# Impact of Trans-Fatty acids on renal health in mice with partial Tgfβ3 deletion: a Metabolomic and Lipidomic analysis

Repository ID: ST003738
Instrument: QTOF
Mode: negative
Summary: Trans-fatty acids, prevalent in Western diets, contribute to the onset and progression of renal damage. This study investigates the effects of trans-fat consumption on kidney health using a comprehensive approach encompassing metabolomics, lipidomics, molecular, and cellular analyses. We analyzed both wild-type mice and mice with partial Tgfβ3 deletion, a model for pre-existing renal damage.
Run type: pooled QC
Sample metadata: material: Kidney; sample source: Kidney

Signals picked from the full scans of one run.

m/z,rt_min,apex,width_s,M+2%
200.998,33.78,2.6e3,125,-
118.943,33.78,2.1e3,68,-
366.907,33.78,2.0e3,42,-
221.025,33.78,1.8e3,47,-
194.900,33.78,1.3e3,18,-
615.714,33.78,1.0e3,35,-
130.889,33.79,3.7e3,78,-
438.966,33.79,2.9e3,14,-
227.999,33.79,1.7e3,125,-
162.951,33.79,1.5e3,89,-
148.964,33.79,1.4e3,34,-
278.853,33.79,1.2e3,98,-
190.874,33.79,1.2e3,27,-
288.975,33.79,1.1e3,26,-
126.980,33.79,1.0e3,124,-
253.922,33.81,2.2e3,93,-
208.916,33.81,1.4e3,50,-
182.914,33.81,1.4e3,7,-
233.949,33.81,1.2e3,68,-
84.939,33.81,1.1e3,31,-
179.911,33.81,1.0e3,29,-
134.968,33.81,1.0e3,42,-
220.937,33.81,9.8e2,10,-
350.860,33.83,1.7e3,68,-
216.872,33.83,1.4e3,31,-
424.785,33.83,1.1e3,47,-
291.882,33.84,2.8e3,25,-
99.946,33.84,1.7e3,75,-
66.995,33.84,1.3e3,51,-
204.890,33.84,1.1e3,27,-
203.956,33.84,1.0e3,21,-
192.957,33.86,1.2e3,17,-
209.006,33.86,1.1e3,37,-
237.955,33.88,2.8e3,24,-
469.783,33.88,1.4e3,72,-
117.973,33.88,1.0e3,21,-
183.008,33.89,2.4e3,176,-
323.904,33.89,1.3e3,45,-
195.026,33.89,1.2e3,79,-
660.710,33.89,1.1e3,28,-
178.957,33.91,1.7e3,44,-
157.986,33.91,1.7e3,11,-
326.923,33.91,1.4e3,24,-
367.899,33.91,1.4e3,27,-
297.904,33.91,1.4e3,37,-
498.793,33.91,1.3e3,41,-
157.998,33.91,1.2e3,11,-
171.983,33.93,1.3e3,24,-
237.977,33.94,1.9e3,109,-
308.882,33.94,1.5e3,31,-
108.022,33.94,1.4e3,21,-
408.806,33.94,1.2e3,25,-
119.010,33.96,1.5e3,32,-
235.925,33.98,3.7e3,12,-
426.891,33.98,1.7e3,101,-
266.969,33.98,1.6e3,89,-
181.977,33.98,1.5e3,70,-
172.881,33.98,1.1e3,6,-
238.951,33.99,2.8e3,29,-
157.989,33.99,1.4e3,12,-
541.713,33.99,1.1e3,61,-
132.941,34.01,1.4e3,57,-
404.866,34.01,1.4e3,27,-
255.942,34.01,1.3e3,11,-
192.956,34.01,1.1e3,32,-
221.968,34.03,2.9e3,22,-
239.905,34.03,1.9e3,41,-
327.972,34.03,1.8e3,115,-
238.977,34.03,1.4e3,54,-
395.781,34.03,1.2e3,54,-
256.953,34.03,1.2e3,21,-
146.883,34.03,1.1e3,61,-
323.901,34.06,1.2e3,7,-
145.969,34.06,1.0e3,7,-
151.889,34.14,2.9e3,179,-
330.954,34.14,1.6e3,10,-
220.938,34.14,1.1e3,17,-
264.904,34.14,1.0e3,7,-
252.947,34.19,1.5e3,43,-
311.963,34.21,1.6e3,76,-
307.969,34.21,1.3e3,133,-
386.984,34.28,1.5e3,99,-
262.912,34.28,1.4e3,108,-
154.991,34.31,3.8e3,11,-
283.008,34.36,1.1e3,64,-
310.986,34.43,2.0e3,71,-
184.003,34.44,1.5e3,76,-
481.974,34.44,1.0e3,58,-
152.994,34.46,1.6e3,77,-
241.072,34.46,1.3e3,40,-
145.947,34.48,3.0e3,31,-
256.953,34.48,1.2e3,42,-
888.936,34.49,1.7e3,70,-
323.904,34.49,1.0e3,12,-
336.869,34.54,1.3e3,7,-
594.963,34.56,2.0e3,54,-
239.906,34.56,1.8e3,15,-
310.965,34.58,2.9e3,185,-
544.966,34.58,1.6e3,52,-
182.916,34.58,1.3e3,31,-
